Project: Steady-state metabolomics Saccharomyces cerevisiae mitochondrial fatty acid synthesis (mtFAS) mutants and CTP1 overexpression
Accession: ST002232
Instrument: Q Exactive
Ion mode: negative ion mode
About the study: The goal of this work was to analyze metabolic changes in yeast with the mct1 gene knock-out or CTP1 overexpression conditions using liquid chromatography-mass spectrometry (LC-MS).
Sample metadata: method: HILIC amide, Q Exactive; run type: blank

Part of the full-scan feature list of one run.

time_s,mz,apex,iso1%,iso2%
92,253.096,9.7e5,-,-
92,82.041,5.9e6,-,-
92,192.089,1.3e6,-,-
92,254.080,1.2e6,-,-
92,330.122,1.2e6,-,-
92,273.110,1.1e6,-,-
93,222.079,4.8e6,-,-
93,82.030,4.6e6,-,-
93,119.037,3.1e6,-,-
93,154.041,3.0e6,-,-
93,130.029,2.9e6,-,-
93,142.016,1.9e6,-,-
93,148.016,1.7e6,-,-
93,128.013,1.7e6,-,-
93,185.066,1.6e6,-,-
93,131.013,1.6e6,-,-
93,169.040,1.5e6,-,-
93,107.013,1.5e6,-,-
93,172.027,1.5e6,-,-
93,184.026,1.5e6,-,-
93,91.013,1.5e6,-,-
93,332.137,1.4e6,-,-
93,166.016,1.4e6,-,-
93,121.016,1.0e6,-,-
93,155.024,9.8e5,-,-
93,154.029,9.7e5,-,-
93,145.016,3.9e6,-,-
93,124.015,3.9e6,-,-
93,157.016,1.7e6,-,-
93,94.005,1.3e6,-,-
93,169.016,1.2e6,-,-
93,160.015,1.1e6,-,-
93,92.029,1.1e6,-,-
93,132.032,1.0e6,-,-
93,255.233,2.3e6,-,-
93,236.069,1.5e6,-,-
93,281.248,1.4e6,-,-
93,265.095,1.2e6,-,-
94,265.084,2.0e6,-,-
94,215.077,1.1e6,-,-
94,117.929,1.1e6,-,-
94,81.046,3.9e6,-,-
95,307.142,1.5e6,-,-
95,308.126,1.3e6,-,-
95,258.099,1.1e6,-,-
95,217.109,9.6e5,-,-
95,283.095,9.5e5,-,-
95,136.892,4.2e6,-,-
95,283.264,1.8e6,-,-
96,160.076,9.5e5,-,-
96,141.021,6.4e6,-,-
96,82.041,5.8e6,-,-
96,121.028,3.2e6,-,-
96,167.036,2.7e6,-,-
96,102.010,2.5e6,-,-
96,103.018,1.8e6,-,-
96,156.040,1.1e6,-,-
96,145.028,9.9e5,-,-
97,145.016,3.2e6,-,-
97,133.016,2.2e6,-,-
97,101.000,1.7e6,-,-
97,90.018,9.4e5,-,-
97,110.036,5.9e6,-,-
97,108.021,5.7e6,-,-
97,107.038,5.6e6,-,-
97,81.046,4.5e6,-,-
97,92.029,1.2e6,-,-
97,136.056,1.1e6,-,-
97,125.055,1.0e6,-,-
97,93.013,1.0e6,-,-
99,321.121,2.0e6,-,-
99,315.111,1.3e6,-,-
99,306.111,1.3e6,-,-
99,285.110,1.2e6,-,-
99,283.131,1.2e6,-,-
99,271.131,1.2e6,-,-
99,198.085,1.1e6,-,-
99,124.060,1.0e6,-,-
100,181.052,6.3e6,-,-
100,264.100,6.3e6,-,-
100,200.058,6.2e6,-,-
100,199.074,5.9e6,-,-
100,238.085,5.3e6,-,-
100,241.084,5.1e6,-,-
100,222.079,4.7e6,-,-
100,144.044,4.7e6,-,-
100,106.038,4.6e6,-,-
100,195.068,4.1e6,-,-
100,124.015,4.0e6,-,-
100,146.047,4.0e6,-,-
100,279.111,3.9e6,-,-
100,250.085,3.7e6,-,-
100,197.058,3.7e6,-,-
100,154.041,3.5e6,-,-
100,291.111,3.5e6,-,-
100,235.074,3.5e6,-,-
100,102.010,3.4e6,-,-
100,133.016,3.2e6,-,-
100,130.029,2.9e6,-,-
100,262.084,2.8e6,-,-
100,156.032,2.7e6,-,-
100,293.127,2.7e6,-,-
100,227.069,2.7e6,-,-
100,317.127,2.6e6,-,-
100,114.010,2.6e6,-,-
100,167.036,2.5e6,-,-
100,257.116,2.5e6,-,-
100,176.058,2.4e6,-,-
100,290.116,2.4e6,-,-
100,168.032,2.4e6,-,-
100,226.085,2.4e6,-,-
100,221.058,2.3e6,-,-
100,269.115,2.2e6,-,-
100,103.018,2.2e6,-,-
100,224.058,2.2e6,-,-
100,294.111,2.1e6,-,-
100,230.068,2.1e6,-,-
100,270.111,2.0e6,-,-
100,215.069,2.0e6,-,-
100,197.047,2.0e6,-,-
100,344.137,2.0e6,-,-
100,180.032,1.9e6,-,-
100,268.095,1.9e6,-,-
100,175.026,1.8e6,-,-
100,244.084,1.7e6,-,-
100,142.016,1.7e6,-,-
100,251.069,1.7e6,-,-
100,238.073,1.7e6,-,-
100,185.058,1.7e6,-,-
100,218.068,1.7e6,-,-
100,284.126,1.6e6,-,-
100,238.093,1.6e6,-,-
100,201.042,1.6e6,-,-
100,80.002,1.5e6,-,-
100,106.036,1.5e6,-,-
100,169.016,1.5e6,-,-
100,128.026,1.5e6,-,-
100,289.095,1.4e6,-,-
100,132.032,1.4e6,-,-
100,335.137,1.4e6,-,-
100,288.100,1.4e6,-,-
100,128.013,1.4e6,-,-
100,236.069,1.4e6,-,-
100,169.040,1.4e6,-,-
100,278.079,1.4e6,-,-
100,164.066,1.3e6,-,-
100,304.131,1.3e6,-,-
100,207.042,1.2e6,-,-
100,176.066,1.2e6,-,-
100,267.111,1.1e6,-,-
100,154.029,1.1e6,-,-
100,106.078,1.0e6,-,-
100,251.105,5.4e6,-,-
100,243.100,4.8e6,-,-
100,201.089,4.7e6,-,-
100,278.116,4.7e6,-,-
100,249.089,4.5e6,-,-
100,255.100,4.4e6,-,-
100,229.084,4.3e6,-,-
100,276.100,4.3e6,-,-
100,212.058,3.6e6,-,-
100,303.111,3.4e6,-,-
100,305.127,3.4e6,-,-
100,263.105,3.1e6,-,-
100,282.111,2.9e6,-,-
100,239.069,2.9e6,-,-
100,187.082,2.6e6,-,-
100,265.084,2.4e6,-,-
100,209.058,2.3e6,-,-
100,199.082,2.3e6,-,-
100,280.095,2.1e6,-,-
100,121.056,2.1e6,-,-
100,140.026,2.1e6,-,-
100,308.126,2.1e6,-,-
100,281.115,2.1e6,-,-
100,194.047,2.0e6,-,-
100,183.031,1.9e6,-,-
100,110.073,1.9e6,-,-
100,173.058,1.9e6,-,-
100,279.100,1.9e6,-,-
100,234.078,1.9e6,-,-
100,133.056,1.8e6,-,-
100,261.089,1.8e6,-,-
100,217.084,1.7e6,-,-
100,268.131,1.6e6,-,-
100,281.127,1.5e6,-,-
100,206.047,1.5e6,-,-
100,245.115,1.5e6,-,-
100,247.074,1.5e6,-,-
100,158.060,1.4e6,-,-
100,190.110,1.4e6,-,-
100,246.099,1.4e6,-,-
100,333.121,1.3e6,-,-
100,212.069,1.3e6,-,-
100,248.069,1.3e6,-,-
100,274.084,1.3e6,-,-
100,320.127,1.2e6,-,-
100,275.105,1.2e6,-,-
100,170.055,1.1e6,-,-
100,259.095,1.1e6,-,-
100,346.153,1.1e6,-,-
100,204.078,1.1e6,-,-
100,283.095,1.0e6,-,-
100,207.089,1.0e6,-,-
100,306.122,1.0e6,-,-
100,295.142,9.4e5,-,-
100,132.061,3.7e6,-,-
100,186.042,3.0e6,-,-
100,185.071,2.1e6,-,-
100,202.062,9.7e5,-,-
100,134.047,9.7e5,-,-
100,92.029,1.7e6,-,-
100,108.034,1.4e6,-,-
100,183.051,1.1e6,-,-
100,160.027,1.1e6,-,-
100,182.072,9.7e5,-,-
101,134.895,2.2e6,-,-
101,211.063,1.6e6,-,-
101,302.116,9.9e5,-,-
101,242.116,1.3e6,-,-
101,319.106,1.1e6,-,-
102,106.018,1.0e6,-,-
102,81.046,4.8e6,-,-
102,80.002,1.3e6,-,-
102,107.013,1.2e6,-,-
103,319.142,1.9e6,-,-
103,323.137,1.5e6,-,-
103,307.142,1.5e6,-,-
103,346.153,1.2e6,-,-
103,331.142,1.0e6,-,-
104,108.021,6.1e6,-,-
104,103.018,2.0e6,-,-
104,106.045,6.6e6,-,-
104,106.005,1.7e6,-,-
104,142.016,1.6e6,-,-
104,118.045,1.5e6,-,-
104,137.055,1.2e6,-,-
104,109.005,1.2e6,-,-
104,123.040,1.2e6,-,-
104,162.087,1.0e6,-,-
104,159.076,9.7e5,-,-
104,118.005,3.4e6,-,-
104,124.015,3.2e6,-,-
104,145.040,1.5e6,-,-
104,131.013,1.3e6,-,-
104,330.122,1.1e6,-,-
105,98.036,1.3e6,-,-
105,121.041,6.3e6,-,-
105,81.046,5.7e6,-,-
105,174.067,4.9e6,-,-
105,164.047,4.7e6,-,-
105,132.021,3.7e6,-,-
105,226.110,3.4e6,-,-
105,165.078,3.3e6,-,-
105,191.058,3.3e6,-,-
105,137.036,3.1e6,-,-
105,138.031,2.5e6,-,-
105,152.047,2.3e6,-,-
105,133.016,2.2e6,-,-
105,185.058,2.1e6,-,-
105,151.052,1.9e6,-,-
105,216.053,1.8e6,-,-
105,137.047,1.8e6,-,-
105,165.042,1.8e6,-,-
105,242.068,1.7e6,-,-
105,229.073,1.7e6,-,-
105,123.031,1.4e6,-,-
105,137.072,1.4e6,-,-
105,309.121,1.3e6,-,-
105,245.115,1.3e6,-,-
105,256.084,1.3e6,-,-
105,140.047,1.3e6,-,-
105,329.127,1.3e6,-,-
105,307.106,1.2e6,-,-
105,211.099,1.1e6,-,-
105,273.110,1.1e6,-,-
105,86.025,1.0e6,-,-
105,295.106,1.0e6,-,-
105,187.026,9.8e5,-,-
105,271.131,9.6e5,-,-
105,150.031,4.3e6,-,-
105,102.010,3.0e6,-,-
105,97.005,2.9e6,-,-
105,171.031,2.4e6,-,-
105,180.032,2.0e6,-,-
105,135.945,1.5e6,-,-
105,184.027,1.1e6,-,-
106,220.084,9.5e5,-,-
106,99.020,3.9e6,-,-
106,128.013,1.6e6,-,-
106,118.045,1.3e6,-,-
107,151.099,1.7e6,-,-
107,228.089,6.4e6,19,-
107,216.089,6.1e6,-,-
107,227.105,5.7e6,-,-
107,238.085,5.6e6,-,-
107,199.063,5.3e6,-,-
107,187.074,5.0e6,-,-
107,135.068,5.0e6,-,-
107,226.073,4.9e6,-,-
107,160.063,4.9e6,-,-
107,195.068,4.8e6,18,-
107,266.116,4.7e6,-,-
107,118.005,4.5e6,-,-
107,185.047,4.4e6,-,-
107,191.094,4.1e6,-,-
107,144.021,4.1e6,-,-
107,253.084,3.6e6,-,-
107,230.105,3.6e6,-,-
107,197.058,3.6e6,-,-
107,208.063,3.5e6,-,-
107,235.074,3.4e6,-,-
107,240.089,3.4e6,-,-
107,291.111,3.3e6,-,-
107,279.111,3.2e6,-,-
107,167.036,3.0e6,-,-
107,305.127,3.0e6,-,-
107,108.040,3.0e6,-,-
107,267.100,2.8e6,-,-
107,214.110,2.7e6,-,-
107,303.111,2.7e6,-,-
107,129.034,2.7e6,-,-
107,236.094,2.7e6,-,-
107,134.895,2.6e6,-,-
107,317.127,2.6e6,-,-
107,253.121,2.5e6,-,-
107,145.060,2.5e6,-,-
107,173.066,2.4e6,-,-
107,177.042,2.3e6,-,-
107,215.069,2.2e6,-,-
107,254.116,2.2e6,-,-
107,211.063,2.2e6,-,-
107,292.131,2.2e6,-,-
107,241.121,2.2e6,-,-
107,277.095,2.2e6,-,-
107,148.071,2.0e6,-,-
107,280.131,1.9e6,-,-
107,209.083,1.8e6,-,-
107,215.058,1.8e6,-,-
107,296.126,1.8e6,-,-
107,265.120,1.7e6,-,-
107,256.095,1.7e6,-,-
107,214.093,1.7e6,-,-
107,332.137,1.6e6,-,-
107,173.058,1.6e6,-,-
107,252.089,1.6e6,-,-
107,220.063,1.6e6,-,-
107,188.047,1.5e6,-,-
107,257.079,1.5e6,-,-
107,164.058,1.5e6,-,-
107,266.079,1.4e6,-,-
107,228.100,1.4e6,-,-
107,253.103,1.3e6,-,-
107,254.105,1.3e6,-,-
107,281.127,1.3e6,-,-
107,335.137,1.3e6,-,-
107,188.066,1.3e6,-,-
107,288.100,1.3e6,-,-
107,201.097,1.2e6,-,-
107,293.116,1.2e6,-,-
107,318.122,1.2e6,-,-
107,298.105,1.1e6,-,-
107,132.032,1.1e6,-,-
107,143.045,1.1e6,-,-
107,162.087,1.0e6,-,-
107,192.089,9.9e5,-,-
107,333.122,9.8e5,-,-
107,139.015,9.6e5,-,-
107,106.045,4.7e6,-,-
107,124.015,4.2e6,-,-
107,145.016,3.8e6,-,-
107,198.042,3.1e6,-,-
107,102.010,3.1e6,-,-
107,103.018,2.4e6,-,-
107,135.040,1.6e6,-,-
107,183.042,1.4e6,-,-
107,156.040,1.4e6,-,-
107,148.015,1.4e6,-,-
107,172.027,1.3e6,-,-
107,225.078,1.3e6,-,-
107,207.042,1.1e6,-,-
107,134.000,1.0e6,-,-
107,135.044,1.0e6,-,-
107,108.047,9.9e5,-,-
107,136.056,9.9e5,-,-
107,161.055,9.6e5,-,-
107,161.011,9.6e5,-,-
107,147.020,9.3e5,-,-
108,126.031,9.3e5,-,-
108,278.079,1.1e6,-,-
108,161.036,1.1e6,-,-
108,205.160,4.4e6,-,-
109,207.139,4.3e6,-,-
109,283.264,3.3e6,-,-
109,255.233,3.1e6,-,-
109,281.248,2.0e6,-,-
109,277.120,1.1e6,-,-
109,324.121,1.1e6,-,-
109,211.134,5.4e6,-,-
109,106.037,5.1e6,-,-
